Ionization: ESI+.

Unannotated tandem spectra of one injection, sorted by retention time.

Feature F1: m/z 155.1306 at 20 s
112.081/999
142.980/459
133.973/253
85.071/168

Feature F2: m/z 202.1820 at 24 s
102.087/999
98.969/265
170.984/182
161.004/151
116.979/106
179.012/99
134.991/90
122.994/89
123.110/87
142.994/83

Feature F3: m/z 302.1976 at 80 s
102.089/999
123.115/393
171.060/292
128.105/91
263.900/62
281.910/48
103.091/47
205.034/45
124.120/43
81.066/36
223.044/33

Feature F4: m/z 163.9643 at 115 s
142.978/999
133.973/575
124.967/246
143.979/108
134.969/100
97.951/94
115.965/90
106.955/88
84.955/68

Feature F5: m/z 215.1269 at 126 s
142.977/999
84.954/778
125.977/648
213.099/528
133.973/495
143.985/472
119.051/417
102.967/377
134.971/352
200.939/267

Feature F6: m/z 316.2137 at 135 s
102.088/999
123.114/301
128.105/107
291.893/65
124.117/55
103.092/45
273.887/42

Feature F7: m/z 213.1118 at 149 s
142.985/999
133.980/727
211.094/529
84.957/232
125.985/200
172.970/185
143.994/184
124.974/154
151.071/136
162.007/120
115.970/111
106.964/93
134.977/91
102.969/81
97.959/72
200.947/55

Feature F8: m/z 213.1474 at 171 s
213.144/999
142.983/195
133.980/129
125.987/65
124.973/60
84.956/54
143.990/47
172.966/31
134.974/25
163.966/23
115.968/22
106.961/21
211.123/19
102.969/14
162.003/14

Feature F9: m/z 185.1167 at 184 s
185.113/999
142.984/370
133.978/294
124.975/63
134.971/56
158.021/54
115.969/40
106.963/38
152.952/31
84.957/27
167.036/25
143.984/25

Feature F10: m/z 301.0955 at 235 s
229.038/999
299.218/470
211.029/369
193.018/252
257.034/212
252.057/160
175.008/137
119.050/136
247.046/109
234.044/78
239.023/66
221.010/45
230.044/41

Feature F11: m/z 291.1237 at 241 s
291.121/999
249.111/153
203.104/63
267.117/45
119.047/37

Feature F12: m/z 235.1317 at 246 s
235.130/999
233.115/106
119.048/32
200.950/23
211.034/16

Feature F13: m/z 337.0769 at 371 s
337.075/999
195.036/55
186.031/34
223.058/27
225.043/26
196.033/21
335.068/18
187.028/15
299.062/13
334.069/11
294.917/10
241.027/10
276.910/9
312.925/8
226.046/7
295.919/7
197.025/6
177.029/6

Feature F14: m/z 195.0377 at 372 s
195.037/999
186.031/566
177.027/64
174.976/56
93.036/53

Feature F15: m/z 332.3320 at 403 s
332.330/999
240.268/329
91.052/132
299.906/113
272.890/70
241.271/66
308.909/64
254.878/57
312.934/56

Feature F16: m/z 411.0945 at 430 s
411.094/999
223.042/16
223.543/13
225.040/8
